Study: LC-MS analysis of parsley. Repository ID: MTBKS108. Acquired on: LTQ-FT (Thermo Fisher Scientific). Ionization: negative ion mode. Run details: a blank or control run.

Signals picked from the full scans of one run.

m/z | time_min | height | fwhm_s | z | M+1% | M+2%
564.2802 | 82.01 | 8.1e2 | 55 | - | - | -
1105.4815 | 82.05 | 1.9e3 | 19 | - | - | -
502.5032 | 82.05 | 1.5e3 | 30 | - | - | -
394.8212 | 82.10 | 8.1e2 | 25 | - | - | -
243.1962 | 82.10 | 7.8e2 | 141 | - | - | -
501.0162 | 82.10 | 7.3e2 | 66 | - | - | -
1105.4499 | 82.14 | 2.1e3 | 69 | - | - | -
502.4906 | 82.14 | 1.5e3 | 33 | - | - | -
368.4916 | 82.14 | 1.3e3 | 36 | - | - | -
325.1412 | 82.14 | 1.3e3 | 41 | - | - | -
394.8157 | 82.14 | 1.0e3 | 58 | - | - | -
456.2631 | 82.14 | 9.3e2 | 110 | - | - | -
313.2381 | 82.19 | 1.1e3 | 71 | - | - | -
389.2363 | 82.19 | 1.0e3 | 39 | - | - | -
425.2129 | 82.19 | 1.0e3 | 47 | - | - | -
460.6167 | 82.19 | 9.9e2 | 44 | - | - | -
358.2502 | 82.19 | 8.2e2 | 36 | - | - | -
331.2485 | 82.23 | 1.2e3 | 44 | - | - | -
299.2590 | 82.23 | 7.7e2 | 58 | - | - | -
315.2537 | 82.23 | 7.1e2 | 30 | - | - | -
252.0745 | 82.23 | 6.9e2 | 28 | - | - | -
520.2164 | 82.28 | 1.6e3 | 203 | - | - | -
482.4273 | 82.28 | 1.4e3 | 167 | - | - | -
527.0757 | 82.28 | 8.3e2 | 36 | - | - | -
844.0940 | 82.33 | 8.5e2 | 50 | - | - | -
330.9793 | 82.33 | 7.4e2 | 22 | - | - | -
407.2652 | 82.37 | 1.5e3 | 79 | - | - | -
518.0867 | 82.37 | 8.4e2 | 25 | - | - | -
640.9681 | 82.42 | 1.1e3 | 33 | - | - | -
339.2358 | 82.42 | 1.0e3 | 55 | - | - | -
406.2707 | 82.47 | 8.2e2 | 153 | - | - | -
325.1440 | 82.47 | 8.1e2 | 58 | - | - | -
429.2443 | 82.51 | 1.6e3 | 145 | - | - | -
329.2332 | 82.51 | 9.7e2 | 53 | - | - | -
381.2598 | 82.51 | 8.9e2 | 53 | - | - | -
422.2595 | 82.51 | 8.3e2 | 20 | - | - | -
670.9582 | 82.51 | 7.2e2 | 33 | - | - | -
552.7204 | 82.56 | 1.8e3 | 22 | - | - | -
690.8954 | 82.56 | 1.8e3 | 31 | - | - | -
789.5913 | 82.56 | 1.4e3 | 22 | - | - | -
